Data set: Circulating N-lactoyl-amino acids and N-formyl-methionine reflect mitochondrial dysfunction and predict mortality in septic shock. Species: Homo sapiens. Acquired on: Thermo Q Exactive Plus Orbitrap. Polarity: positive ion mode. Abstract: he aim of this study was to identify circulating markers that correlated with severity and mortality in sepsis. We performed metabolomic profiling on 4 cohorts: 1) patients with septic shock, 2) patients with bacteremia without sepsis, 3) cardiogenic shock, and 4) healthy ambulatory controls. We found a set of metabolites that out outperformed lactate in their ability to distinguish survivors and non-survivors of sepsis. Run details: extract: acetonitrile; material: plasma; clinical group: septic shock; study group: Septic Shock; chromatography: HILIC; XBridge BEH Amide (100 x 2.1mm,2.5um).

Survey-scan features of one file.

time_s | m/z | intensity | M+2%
327 | 158.021 | 1.4e5 | -
327 | 952.638 | 1.2e5 | -
327 | 79.925 | 9.1e4 | -
327 | 358.853 | 9.0e4 | -
328 | 434.867 | 1.1e6 | -
328 | 122.925 | 1.1e6 | -
328 | 318.879 | 1.1e6 | -
328 | 414.897 | 9.1e5 | -
328 | 960.692 | 7.8e5 | 96
328 | 630.782 | 6.9e5 | -
328 | 867.796 | 6.7e5 | -
328 | 388.861 | 6.4e5 | -
328 | 77.927 | 5.5e5 | -
328 | 532.807 | 5.3e5 | -
328 | 920.756 | 5.2e5 | 90
328 | 512.874 | 5.1e5 | -
328 | 294.880 | 4.7e5 | -
328 | 804.672 | 4.7e5 | -
328 | 376.825 | 4.7e5 | -
328 | 617.772 | 4.5e5 | -
328 | 886.774 | 4.4e5 | -
328 | 428.796 | 4.4e5 | -
328 | 715.749 | 4.2e5 | -
328 | 608.718 | 4.1e5 | -
328 | 84.911 | 3.9e5 | -
328 | 618.771 | 3.9e5 | -
328 | 736.714 | 3.7e5 | -
328 | 588.751 | 3.7e5 | -
328 | 610.851 | 3.7e5 | -
328 | 728.802 | 3.7e5 | -
328 | 474.784 | 3.4e5 | -
328 | 637.740 | 3.4e5 | -
328 | 320.877 | 3.3e5 | -
328 | 814.723 | 3.1e5 | -
328 | 687.727 | 3.0e5 | -
328 | 785.704 | 2.9e5 | -
328 | 737.713 | 2.9e5 | -
328 | 572.761 | 2.8e5 | -
328 | 534.805 | 2.7e5 | -
328 | 695.783 | 2.6e5 | -
328 | 786.699 | 2.6e5 | -
328 | 932.670 | 2.5e5 | -
328 | 416.895 | 2.5e5 | -
328 | 768.714 | 2.4e5 | -
328 | 416.855 | 2.3e5 | -
328 | 883.678 | 2.3e5 | -
328 | 688.722 | 2.2e5 | -
328 | 308.850 | 2.2e5 | -
328 | 624.749 | 2.2e5 | -
328 | 514.872 | 2.2e5 | -
328 | 884.676 | 2.0e5 | -
328 | 114.893 | 2.0e5 | -
328 | 718.742 | 2.0e5 | -
328 | 669.740 | 1.8e5 | -
328 | 854.659 | 1.7e5 | -
328 | 222.900 | 1.6e5 | -
328 | 912.700 | 1.6e5 | -
328 | 855.654 | 1.6e5 | -
328 | 632.802 | 1.6e5 | -
328 | 650.786 | 1.6e5 | -
328 | 534.824 | 1.5e5 | -
328 | 214.084 | 1.4e5 | -
328 | 338.870 | 1.4e5 | -
328 | 310.847 | 1.4e5 | -
328 | 708.827 | 1.3e5 | -
328 | 722.726 | 1.2e5 | -
328 | 490.834 | 1.1e5 | -
329 | 330.819 | 1.2e6 | -
329 | 180.872 | 1.1e6 | -
329 | 848.818 | 1.1e6 | -
329 | 374.809 | 9.2e5 | -
329 | 584.815 | 7.9e5 | -
329 | 472.786 | 7.9e5 | -
329 | 220.902 | 7.2e5 | -
329 | 194.905 | 5.5e5 | -
329 | 716.748 | 4.8e5 | -
329 | 121.923 | 4.8e5 | -
329 | 586.813 | 4.7e5 | -
329 | 670.735 | 4.5e5 | -
329 | 632.782 | 3.6e5 | -
329 | 474.803 | 3.5e5 | -
329 | 514.833 | 3.4e5 | -
329 | 138.933 | 3.1e5 | -
329 | 696.779 | 3.0e5 | -
329 | 735.716 | 2.9e5 | -
329 | 670.758 | 2.8e5 | -
329 | 834.691 | 2.6e5 | -
329 | 902.648 | 2.4e5 | 77
329 | 686.729 | 2.3e5 | -
329 | 632.760 | 2.3e5 | -
329 | 866.710 | 2.3e5 | -
329 | 572.780 | 2.3e5 | -
329 | 236.903 | 2.3e5 | -
329 | 236.905 | 2.2e5 | -
329 | 906.750 | 2.1e5 | -
329 | 826.776 | 2.1e5 | -
329 | 612.809 | 1.9e5 | -
329 | 526.772 | 1.9e5 | -
329 | 756.681 | 1.9e5 | -
329 | 83.222 | 1.9e5 | -
329 | 182.888 | 1.9e5 | -
329 | 510.741 | 1.9e5 | -
329 | 332.692 | 1.5e5 | -
329 | 434.849 | 1.4e5 | -
329 | 121.916 | 1.4e5 | -
329 | 707.692 | 1.3e5 | -
329 | 74.083 | 1.3e5 | -
329 | 534.786 | 1.2e5 | -
329 | 80.532 | 1.2e5 | -
329 | 136.070 | 9.4e4 | -
329 | 588.810 | 9.3e4 | -
329 | 738.209 | 8.8e4 | -
329 | 137.819 | 8.7e4 | -
331 | 138.920 | 9.3e5 | -
331 | 432.852 | 3.9e5 | -
331 | 109.917 | 3.7e5 | -
331 | 854.815 | 3.5e5 | -
331 | 265.035 | 3.3e5 | -
331 | 662.862 | 2.9e5 | -
331 | 634.784 | 1.9e5 | -
331 | 434.830 | 1.8e5 | -
331 | 610.716 | 1.6e5 | -
331 | 333.100 | 1.2e5 | -
331 | 123.920 | 9.9e4 | -
331 | 300.155 | 9.5e4 | -
331 | 728.757 | 8.6e4 | -
331 | 702.749 | 8.0e4 | -
332 | 756.839 | 6.3e5 | -
332 | 366.912 | 6.1e5 | -
332 | 502.843 | 6.0e5 | -
332 | 698.796 | 5.4e5 | -
332 | 687.888 | 5.3e5 | -
332 | 496.943 | 5.1e5 | -
332 | 557.875 | 5.0e5 | -
332 | 363.918 | 4.7e5 | -
332 | 459.898 | 4.4e5 | -
332 | 655.852 | 4.2e5 | -
332 | 136.996 | 4.0e5 | -
332 | 132.066 | 4.0e5 | -
332 | 368.926 | 3.9e5 | -
332 | 406.863 | 3.8e5 | -
332 | 562.863 | 3.7e5 | -
332 | 758.839 | 3.7e5 | -
332 | 600.820 | 3.7e5 | -
332 | 491.935 | 3.5e5 | -
332 | 464.887 | 3.4e5 | -
332 | 796.773 | 3.3e5 | -
332 | 504.841 | 3.1e5 | -
332 | 518.874 | 3.0e5 | -
332 | 363.928 | 2.4e5 | -
332 | 221.933 | 2.2e5 | -
332 | 270.950 | 2.0e5 | -
332 | 207.978 | 1.9e5 | -
332 | 662.817 | 1.9e5 | -
332 | 430.794 | 1.7e5 | -
332 | 564.842 | 1.6e5 | -
332 | 368.908 | 1.4e5 | -
332 | 350.915 | 1.3e5 | -
332 | 499.833 | 1.1e5 | -
332 | 96.934 | 8.6e4 | -
333 | 295.981 | 9.4e5 | -
333 | 393.957 | 8.2e5 | -
333 | 398.965 | 8.1e5 | -
333 | 300.989 | 7.9e5 | -
333 | 306.889 | 6.3e5 | -
333 | 324.918 | 5.3e5 | -
333 | 594.920 | 5.2e5 | -
333 | 92.062 | 4.1e5 | -
333 | 589.911 | 3.5e5 | -
333 | 265.942 | 3.4e5 | -
333 | 319.910 | 3.4e5 | -
333 | 420.897 | 3.1e5 | -
333 | 172.973 | 2.9e5 | -
333 | 265.950 | 2.8e5 | -
333 | 226.941 | 2.4e5 | -
333 | 406.845 | 2.4e5 | -
333 | 348.957 | 2.3e5 | -
333 | 401.856 | 1.8e5 | -
333 | 136.953 | 1.8e5 | -
333 | 153.003 | 1.7e5 | -
333 | 362.855 | 1.6e5 | -
333 | 176.797 | 1.2e5 | -
333 | 564.862 | 1.1e5 | -
334 | 308.984 | 1.1e6 | -
334 | 305.965 | 1.1e6 | -
334 | 343.981 | 9.7e5 | -
334 | 209.987 | 8.9e5 | -
334 | 341.021 | 5.7e5 | -
334 | 196.060 | 5.1e5 | -
334 | 403.942 | 3.0e5 | -
334 | 98.926 | 2.3e5 | -
334 | 248.963 | 2.2e5 | -
334 | 308.887 | 1.6e5 | -
334 | 277.097 | 1.3e5 | -
334 | 548.217 | 1.3e5 | -
335 | 208.048 | 9.5e5 | -
335 | 175.050 | 8.9e5 | -
335 | 152.022 | 8.4e5 | -
335 | 155.041 | 6.5e5 | -
335 | 267.111 | 3.4e5 | -
335 | 376.806 | 3.2e5 | -
335 | 248.002 | 2.8e5 | -
335 | 351.069 | 1.8e5 | -
335 | 670.716 | 1.5e5 | -
335 | 414.762 | 1.2e5 | -
336 | 276.832 | 7.4e5 | -
336 | 241.095 | 7.1e5 | -
336 | 405.079 | 5.9e5 | -
336 | 203.139 | 4.0e5 | -
336 | 412.764 | 3.4e5 | -
336 | 474.765 | 2.4e5 | -
336 | 634.740 | 1.3e5 | -
336 | 478.742 | 1.2e5 | -
336 | 572.741 | 1.0e5 | -
336 | 91.054 | 7.5e4 | -
338 | 314.787 | 1.0e6 | -
338 | 208.119 | 1.0e6 | -
338 | 232.842 | 8.4e5 | -
338 | 376.788 | 6.1e5 | -
338 | 316.785 | 3.3e5 | -
338 | 210.122 | 2.7e5 | -
338 | 234.840 | 2.5e5 | -
338 | 476.744 | 2.5e5 | -
338 | 414.743 | 2.3e5 | -
338 | 278.830 | 2.1e5 | -
338 | 370.754 | 2.0e5 | -
338 | 576.700 | 1.8e5 | -
338 | 574.720 | 1.1e5 | -
338 | 438.788 | 1.0e5 | -
338 | 99.055 | 7.3e4 | -
339 | 246.237 | 9.1e5 | -
339 | 213.063 | 6.3e5 | -
339 | 118.086 | 4.0e5 | -
339 | 378.786 | 2.4e5 | -
339 | 194.117 | 2.0e5 | -
339 | 638.700 | 1.6e5 | -
339 | 338.832 | 1.5e5 | -
340 | 317.056 | 8.5e5 | -
340 | 102.055 | 8.5e5 | -
340 | 379.286 | 7.9e5 | -
340 | 370.230 | 5.4e5 | -
340 | 74.060 | 4.2e5 | -
340 | 229.155 | 2.4e5 | -
340 | 355.011 | 2.1e5 | -
342 | 628.959 | 1.1e6 | -
342 | 122.964 | 9.5e5 | -
342 | 339.038 | 6.0e5 | -
342 | 246.033 | 5.7e5 | -
342 | 134.019 | 4.7e5 | -
342 | 83.060 | 4.0e5 | -
342 | 521.163 | 3.5e5 | -
342 | 430.104 | 3.2e5 | -
342 | 147.003 | 3.1e5 | -
342 | 294.235 | 2.9e5 | -
343 | 657.980 | 1.1e6 | -
343 | 419.039 | 1.0e6 | -
343 | 418.989 | 9.8e5 | -
343 | 500.992 | 9.0e5 | -
343 | 328.035 | 8.0e5 | -
343 | 439.160 | 7.8e5 | -
343 | 800.951 | 7.1e5 | -
343 | 780.983 | 7.0e5 | -
343 | 739.982 | 6.7e5 | -
343 | 874.969 | 6.0e5 | -
343 | 104.986 | 5.8e5 | -
343 | 84.555 | 5.6e5 | -
343 | 193.113 | 4.8e5 | -
343 | 915.968 | 4.6e5 | -
343 | 78.106 | 4.3e5 | -
343 | 156.042 | 3.9e5 | -
343 | 862.988 | 3.7e5 | -
343 | 104.984 | 3.6e5 | -
343 | 186.982 | 3.5e5 | -
343 | 940.994 | 3.4e5 | -
343 | 273.117 | 3.0e5 | -
343 | 383.038 | 2.9e5 | -
343 | 903.990 | 2.3e5 | -
345 | 186.984 | 7.8e5 | -
345 | 269.150 | 5.9e5 | -
345 | 301.990 | 5.1e5 | -
345 | 244.954 | 4.4e5 | -
345 | 884.523 | 4.1e5 | -
345 | 87.218 | 2.8e5 | -
346 | 244.006 | 1.1e6 | -
346 | 696.031 | 9.8e5 | -
346 | 84.081 | 8.4e5 | -
346 | 366.012 | 7.8e5 | -
346 | 391.980 | 7.5e5 | -
346 | 448.015 | 7.5e5 | -
346 | 225.157 | 7.2e5 | -
346 | 555.986 | 6.7e5 | -
346 | 105.029 | 6.6e5 | -
346 | 612.021 | 6.6e5 | -
346 | 778.034 | 6.4e5 | -
346 | 202.006 | 6.0e5 | -
346 | 473.984 | 6.0e5 | -
346 | 165.100 | 4.9e5 | -
346 | 637.989 | 4.4e5 | -
346 | 719.990 | 3.7e5 | -
346 | 149.019 | 3.7e5 | -
346 | 577.000 | 2.7e5 | -
347 | 530.018 | 7.6e5 | -
347 | 617.500 | 5.6e5 | -
347 | 588.479 | 4.8e5 | -
347 | 547.477 | 4.4e5 | -
347 | 629.480 | 4.1e5 | -
347 | 288.079 | 3.8e5 | -
347 | 506.476 | 3.5e5 | -
347 | 241.999 | 3.4e5 | -
347 | 694.025 | 3.1e5 | -
348 | 845.025 | 6.4e5 | -
348 | 815.001 | 3.7e5 | -
348 | 670.483 | 2.8e5 | -
348 | 942.040 | 2.2e5 | -
348 | 268.958 | 2.0e5 | -
349 | 104.988 | 1.0e6 | -
349 | 989.986 | 5.9e5 | -
349 | 843.521 | 4.9e5 | -
350 | 763.021 | 9.3e5 | -
350 | 884.023 | 8.8e5 | -
350 | 896.503 | 6.1e5 | -
350 | 78.107 | 5.4e5 | -
350 | 556.008 | 3.9e5 | -
350 | 786.985 | 3.2e5 | -
350 | 597.512 | 2.9e5 | -
350 | 391.996 | 2.6e5 | -
350 | 75.556 | 2.0e5 | -
351 | 650.995 | 1.1e6 | -
351 | 826.481 | 1.0e6 | -
351 | 937.004 | 1.0e6 | -
351 | 949.986 | 1.0e6 | -
351 | 228.022 | 9.7e5 | -
351 | 336.986 | 9.5e5 | -
351 | 568.992 | 9.2e5 | -
351 | 609.994 | 9.2e5 | -
351 | 433.036 | 8.0e5 | -
351 | 84.556 | 7.3e5 | -
351 | 867.483 | 6.9e5 | -
351 | 978.005 | 6.9e5 | -
351 | 920.465 | 6.3e5 | -
351 | 272.006 | 5.9e5 | -
351 | 761.518 | 5.6e5 | -
351 | 679.515 | 5.6e5 | -
351 | 333.140 | 5.1e5 | -
351 | 93.667 | 4.8e5 | -
351 | 927.028 | 4.5e5 | -
351 | 267.110 | 4.1e5 | -
351 | 87.218 | 3.5e5 | -
351 | 486.989 | 3.2e5 | -
351 | 745.623 | 2.8e5 | -
351 | 600.018 | 2.7e5 | -
351 | 108.249 | 2.5e5 | -
351 | 72.220 | 2.3e5 | -
351 | 76.775 | 1.7e5 | -
351 | 102.779 | 1.6e5 | -
351 | 128.750 | 1.5e5 | -
353 | 251.137 | 9.9e5 | -
353 | 855.503 | 7.0e5 | -
353 | 433.029 | 5.6e5 | -
353 | 582.994 | 5.4e5 | -
353 | 560.981 | 2.4e5 | -
354 | 187.003 | 1.1e6 | -
354 | 570.012 | 1.1e6 | -
354 | 461.011 | 1.0e6 | -
354 | 104.956 | 8.9e5 | -
354 | 441.094 | 7.6e5 | -
354 | 128.948 | 6.7e5 | -
354 | 268.851 | 6.7e5 | -
354 | 663.996 | 6.5e5 | -
354 | 693.018 | 6.5e5 | -
354 | 186.909 | 4.8e5 | -
354 | 78.107 | 4.5e5 | -
354 | 186.966 | 4.2e5 | -
354 | 371.020 | 3.8e5 | -
354 | 488.009 | 3.7e5 | -
354 | 950.962 | 3.6e5 | -
354 | 674.956 | 2.9e5 | -
354 | 856.002 | 2.8e5 | -
354 | 868.989 | 2.6e5 | -
354 | 128.904 | 2.4e5 | -
354 | 80.948 | 2.2e5 | -
354 | 104.920 | 1.7e5 | -
355 | 379.008 | 1.1e6 | -
355 | 152.032 | 1.0e6 | -
355 | 84.044 | 8.3e5 | -
355 | 172.980 | 8.0e5 | -
355 | 611.014 | 7.9e5 | -
355 | 789.022 | 7.7e5 | -
355 | 652.016 | 7.6e5 | -
355 | 847.064 | 7.6e5 | -
355 | 543.014 | 7.3e5 | -
355 | 707.020 | 7.3e5 | -
355 | 581.993 | 7.0e5 | -
355 | 104.980 | 5.3e5 | -
355 | 377.028 | 4.9e5 | -
355 | 459.031 | 4.8e5 | -
355 | 634.976 | 4.5e5 | -
355 | 499.989 | 4.5e5 | -
355 | 540.992 | 4.2e5 | -
355 | 871.027 | 4.0e5 | -
